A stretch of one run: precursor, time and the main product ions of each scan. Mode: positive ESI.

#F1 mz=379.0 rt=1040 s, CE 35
++++ (above 50% of base peak): [310.0]
+++ (15-50%): [312.0]
++ (4-15%): [311.0]

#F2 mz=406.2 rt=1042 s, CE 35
++++ (above 50% of base peak): [209.2]
+++ (15-50%): [227.0]
++ (4-15%): [131.1, 191.2]

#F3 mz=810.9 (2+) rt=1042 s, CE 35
++++ (above 50% of base peak): [736.6, 680.1]
+++ (15-50%): [737.6, 722.7, 1164.6]
++ (4-15%): [681.1, 1165.6, 666.6, 788.6, 787.9]

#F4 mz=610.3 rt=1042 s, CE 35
++++ (above 50% of base peak): [448.2, 397.2]
+++ (15-50%): [449.3, 577.3, 398.3, 195.2]
++ (4-15%): [365.4, 436.2, 368.4, 578.4]

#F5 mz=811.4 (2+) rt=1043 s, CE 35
++++ (above 50% of base peak): [736.6, 680.1]
+++ (15-50%): [737.7, 1164.6]
++ (4-15%): [722.6, 681.1, 666.0, 788.2, 1165.6, 1221.6]

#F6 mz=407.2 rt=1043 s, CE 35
++++ (above 50% of base peak): [209.1]
+++ (15-50%): [227.1]
++ (4-15%): [210.1, 131.1, 191.2]
+ (below 4%): [228.2]

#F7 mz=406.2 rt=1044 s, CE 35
++++ (above 50% of base peak): [209.2]
+++ (15-50%): [227.0]
++ (4-15%): [131.2, 191.2]
+ (below 4%): [167.1]

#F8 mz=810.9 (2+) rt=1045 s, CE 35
++++ (above 50% of base peak): [736.6, 680.1]
+++ (15-50%): [737.6, 666.2, 1164.6, 722.6]
++ (4-15%): [788.6, 681.1, 1165.6, 787.9]

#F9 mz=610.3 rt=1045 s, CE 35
++++ (above 50% of base peak): [397.2, 448.2]
+++ (15-50%): [449.3, 577.3, 398.4]
++ (4-15%): [195.1, 365.2, 436.4, 368.3, 578.3]

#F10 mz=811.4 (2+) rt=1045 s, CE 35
++++ (above 50% of base peak): [736.6]
+++ (15-50%): [680.1, 737.6, 1164.6, 722.7, 788.2]
++ (4-15%): [666.1, 681.0, 793.4, 1165.7]

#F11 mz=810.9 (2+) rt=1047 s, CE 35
++++ (above 50% of base peak): [680.1, 736.4, 737.1]
+++ (15-50%): [1164.5, 788.1, 666.1, 723.1, 1165.6, 681.1]
++ (4-15%): [1221.6]

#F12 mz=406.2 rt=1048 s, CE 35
++++ (above 50% of base peak): [209.2]
++ (4-15%): [227.1, 131.1, 191.2]

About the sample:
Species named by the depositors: Glycine max
Acquired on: LTQ-FT (Thermo Fisher Scientific)
Sample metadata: cultivar: Kamogawashichiri; tissue: green seed; organism: Glycine max
Title: Comparison of seed metabolites among soybean varieties
Repository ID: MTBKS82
